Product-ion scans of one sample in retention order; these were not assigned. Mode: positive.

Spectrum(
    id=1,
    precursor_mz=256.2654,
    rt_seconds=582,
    mz_array=[256.2643, 254.2517, 254.1565, 239.2035, 238.2510, 233.0470, 232.0485, 224.1342, 221.2029, 217.1485, 215.8891, 211.9650, 206.1006, 187.9791, 173.9756, 169.0984, 141.0197, 115.9596],
    intensity_array=[100, 4, 3, 3, 8, 4, 4, 3, 4, 5, 5, 3, 3, 3, 3, 3, 3, 4]
)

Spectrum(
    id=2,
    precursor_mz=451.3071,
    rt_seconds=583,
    mz_array=[451.3011, 381.2958, 369.2587, 308.2265, 307.2247, 306.2115, 305.2074, 253.1422, 251.1271, 237.1451, 236.1319, 235.1314, 208.1436, 207.1352, 206.1295, 167.0707, 124.0442, 123.0407],
    intensity_array=[10, 6, 13, 10, 76, 19, 100, 9, 11, 53, 10, 77, 11, 9, 42, 12, 6, 51]
)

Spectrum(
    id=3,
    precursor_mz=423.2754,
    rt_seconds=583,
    mz_array=[421.3326, 323.2004, 323.1735, 288.9200, 280.1955, 279.1938, 256.0892, 249.1458, 226.1121, 225.1095, 221.1534, 210.1154, 209.1136, 208.1494, 205.1543, 181.1138, 180.0392, 167.0661],
    intensity_array=[11, 7, 13, 8, 26, 100, 7, 13, 12, 64, 15, 8, 83, 9, 10, 12, 7, 42]
)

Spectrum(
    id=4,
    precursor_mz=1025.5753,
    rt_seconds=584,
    mz_array=[793.4211, 693.3921, 691.7459, 684.3463, 683.3561, 679.3583, 583.2994, 579.3196, 565.2902, 498.9218, 483.2550, 479.2604, 466.2484, 465.2506, 451.2437, 337.1544, 237.1109, 158.9668],
    intensity_array=[70, 87, 53, 60, 66, 87, 70, 86, 57, 63, 81, 52, 66, 76, 65, 52, 57, 100]
)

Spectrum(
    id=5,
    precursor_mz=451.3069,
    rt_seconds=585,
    mz_array=[449.3218, 369.2615, 351.2221, 308.2275, 307.2249, 306.2119, 305.2079, 251.1273, 238.1503, 237.1470, 235.1311, 223.1277, 209.1512, 208.1408, 207.1337, 206.1255, 167.0686, 123.0414],
    intensity_array=[7, 14, 6, 24, 100, 6, 32, 8, 10, 55, 26, 5, 7, 12, 10, 10, 12, 45]
)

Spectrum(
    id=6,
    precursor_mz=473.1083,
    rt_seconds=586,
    mz_array=[473.1030, 471.3406, 471.1059, 290.0314, 286.0399, 268.0281, 263.0772, 213.1036, 190.1003, 188.0996, 174.1160, 172.1177, 157.1007, 151.0727, 128.1420, 118.0460, 116.0544, 72.0113],
    intensity_array=[90, 10, 100, 7, 20, 9, 7, 7, 8, 7, 7, 45, 8, 7, 7, 6, 18, 8]
)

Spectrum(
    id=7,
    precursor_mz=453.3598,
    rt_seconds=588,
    mz_array=[453.3552, 451.3376, 402.0263, 370.2632, 369.2620, 308.2242, 307.2225, 305.2088, 238.1483, 237.1449, 236.1371, 235.1299, 208.1401, 207.1332, 206.1263, 167.0680, 148.0881, 123.0428],
    intensity_array=[100, 11, 4, 4, 10, 6, 30, 10, 4, 33, 5, 17, 5, 4, 8, 7, 4, 8]
)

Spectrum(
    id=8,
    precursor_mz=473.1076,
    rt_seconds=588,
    mz_array=[471.3305, 471.1042, 337.3901, 336.9370, 293.2701, 243.0730, 233.0684, 226.9542, 213.1112, 195.0882, 183.0670, 174.1200, 173.1156, 172.1171, 128.1447, 126.0327, 116.0520, 44.9886],
    intensity_array=[11, 100, 10, 12, 9, 9, 10, 13, 13, 11, 9, 10, 15, 55, 16, 10, 49, 11]
)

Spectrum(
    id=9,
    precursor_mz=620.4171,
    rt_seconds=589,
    mz_array=[620.4119, 618.4082, 618.3629, 617.3951, 617.3539, 433.2571, 419.9446, 362.9545, 358.2603, 323.1436, 299.1622, 295.1275, 276.1581, 251.1608, 226.9544, 221.0906, 177.1217, 167.0730],
    intensity_array=[100, 6, 5, 4, 4, 5, 3, 4, 3, 4, 4, 3, 3, 3, 6, 4, 3, 3]
)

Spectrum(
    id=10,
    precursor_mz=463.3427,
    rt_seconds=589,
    mz_array=[463.3445, 461.3186, 433.2634, 425.1856, 379.2680, 351.2838, 309.2043, 307.1602, 270.3251, 267.1016, 251.1671, 251.0946, 243.9615, 226.9441, 194.0750, 173.9967, 152.0821, 151.0774],
    intensity_array=[100, 37, 23, 23, 24, 22, 23, 27, 29, 23, 22, 21, 31, 23, 21, 21, 26, 21]
)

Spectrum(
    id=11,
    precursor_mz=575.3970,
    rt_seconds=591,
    mz_array=[575.3967, 573.3714, 474.2864, 473.2835, 446.2811, 401.1786, 391.2364, 390.2342, 389.2311, 379.3337, 309.6908, 306.8916, 301.1745, 235.0996, 226.9566, 184.8974, 152.1041, 143.0931],
    intensity_array=[22, 19, 8, 8, 6, 5, 5, 20, 100, 5, 5, 6, 6, 6, 5, 7, 5, 6]
)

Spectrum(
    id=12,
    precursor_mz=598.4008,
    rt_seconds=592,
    mz_array=[598.3950, 596.6041, 596.4158, 595.9164, 595.2004, 587.8936, 567.2972, 459.9903, 399.1552, 383.1689, 381.2262, 323.1789, 313.1585, 241.1434, 241.1002, 232.1318, 226.9507, 188.0963],
    intensity_array=[100, 5, 5, 10, 5, 5, 7, 4, 6, 5, 4, 4, 5, 4, 5, 4, 7, 4]
)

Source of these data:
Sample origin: Cyanobacteria
Instrument: maXis
Preparation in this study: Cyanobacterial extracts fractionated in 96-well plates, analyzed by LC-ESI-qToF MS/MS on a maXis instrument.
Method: LC-ESI-qToF MS/MS, maXis
Title: Cyanobacteria
Repository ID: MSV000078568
